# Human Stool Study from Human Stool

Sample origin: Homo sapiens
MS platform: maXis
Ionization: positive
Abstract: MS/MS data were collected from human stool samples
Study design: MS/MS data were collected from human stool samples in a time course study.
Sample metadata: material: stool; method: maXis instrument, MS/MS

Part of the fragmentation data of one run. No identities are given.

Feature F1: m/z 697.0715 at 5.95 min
133.0835,1000|177.1109,563|102.0664,460|144.0750,327|221.1351,287|146.0902,251|155.0978,199|188.0995,196|124.0788,148|131.0686,136|117.0888,132|178.1175,122|639.3508,101|622.0378,96|613.3182,88|125.0815,86|254.1434,86|419.7634,85|265.1593,83|476.6726,82|223.1607,80|129.0571,79|431.4544,79|137.0598,78|604.6497,77|665.1544,77|111.0691,76|147.0338,76

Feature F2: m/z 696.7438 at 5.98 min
133.0844,1000|177.1121,813|102.0660,464|144.0768,404|221.1347,344|146.0917,333|131.0655,314|210.1164,227|232.1346,225|166.0894,218|134.0873,203|111.0716,199|155.0949,199|124.0784,179|176.0978,177|254.1332,177|449.7851,174|437.2369,166|665.7025,166|135.0974,150|143.0606,150|143.8835,150|554.2372,144|123.0813,143|531.7690,143|137.0547,141|168.1058,139|508.7519,139

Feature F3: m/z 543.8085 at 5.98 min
133.0833,1000|177.1096,725|144.0743,564|124.0778,390|166.0874,362|210.1132,359|102.0664,335|149.0884,256|375.1906,244|131.0570,225|146.0916,205|147.0355,196|119.0381,192|199.0975,186|221.1374,186|155.0966,185|138.0302,177|188.0989,167|279.0916,155|393.1947,149|134.0869,143|243.1087,141|244.1240,140|350.1796,137|218.0993,130|139.0488,128|74.9939,127|175.0891,122

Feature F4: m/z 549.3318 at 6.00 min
300.1800,1000|133.0849,596|299.1746,525|177.1106,479|549.3391,349|425.2592,335|144.0761,317|146.0902,247|424.2574,236|137.0643,207|426.2618,192|124.0779,190|284.1387,152|287.1465,142|166.0881,135|147.0404,131|232.1257,123|547.3752,107|134.0903,106|243.1188,106|349.1830,104|171.0421,103|130.0675,98|196.0853,98|240.1087,98|221.1375,97|161.0410,96|188.1027,96

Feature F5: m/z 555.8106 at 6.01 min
133.0839,1000|102.0667,782|177.1116,602|144.0749,452|124.0785,396|137.0620,279|221.1355,279|391.1263,267|277.1015,265|166.0889,247|218.1013,243|196.0766,216|174.0693,204|146.0907,196|152.0560,187|523.2617,175|155.0974,159|160.0522,155|162.0465,151|393.0865,151|229.0886,150|349.1786,148|168.1155,146|271.1462,146|189.0440,144|204.0716,141|219.8495,141|199.1008,139

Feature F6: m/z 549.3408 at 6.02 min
300.1820,1000|299.1747,531|549.3420,257|301.1877,216|425.2657,168|424.2573,163|133.0853,94|426.2729,77|177.1092,74|285.1573,41|302.1903,38|144.0754,36

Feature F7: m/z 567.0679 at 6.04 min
177.1109,1000|133.0864,880|102.0662,502|166.0883,340|146.0971,296|124.0804,269|174.0722,232|144.0728,207|232.1246,205|567.0676,194|293.1497,187|155.0940,181|401.1010,151|306.1556,136|560.3096,133|168.1045,131|285.1360,131|199.0934,128|157.0807,125|469.4463,123|565.3271,122|111.0406,120|147.0360,120|188.1070,118|263.1488,118|137.0649,117|148.0829,117|160.0430,115

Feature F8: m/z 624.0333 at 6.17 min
622.0299,1000|540.0065,164|477.9928,58|558.0159,53|475.9916,50|455.9915,49|393.9703,37|541.0100,31

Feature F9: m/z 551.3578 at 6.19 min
426.2723,1000|551.3622,991|301.1891,641|300.1821,617|427.2740,463|549.3549,312|166.0867,227|299.1732,200|313.2004,162|425.2703,145|426.3447,145|405.8446,131|452.3349,123|339.2311,122|302.1954,116|363.1237,113|120.0837,108|271.0623,108|240.1825,105|268.1042,105|424.2726,104|476.0416,104|158.0314,99|357.1183,99|122.1052,98|183.0810,98|428.2842,98|430.3217,98

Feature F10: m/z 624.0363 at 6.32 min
622.0288,1000|540.0068,160|558.0180,73|477.9910,66|393.9735,51|455.9859,44|415.9709,40|331.9561,36|475.9935,35

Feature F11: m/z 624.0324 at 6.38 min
622.0299,1000|540.0054,151|477.9886,63|558.0135,51|393.9692,47|455.9886,43|475.9944,41|415.9743,31

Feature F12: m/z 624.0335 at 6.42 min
622.0291,1000|540.0054,115|393.9686,50|475.9937,47|558.0153,46|477.9899,46|455.9881,42|624.0339,37|541.0082,33
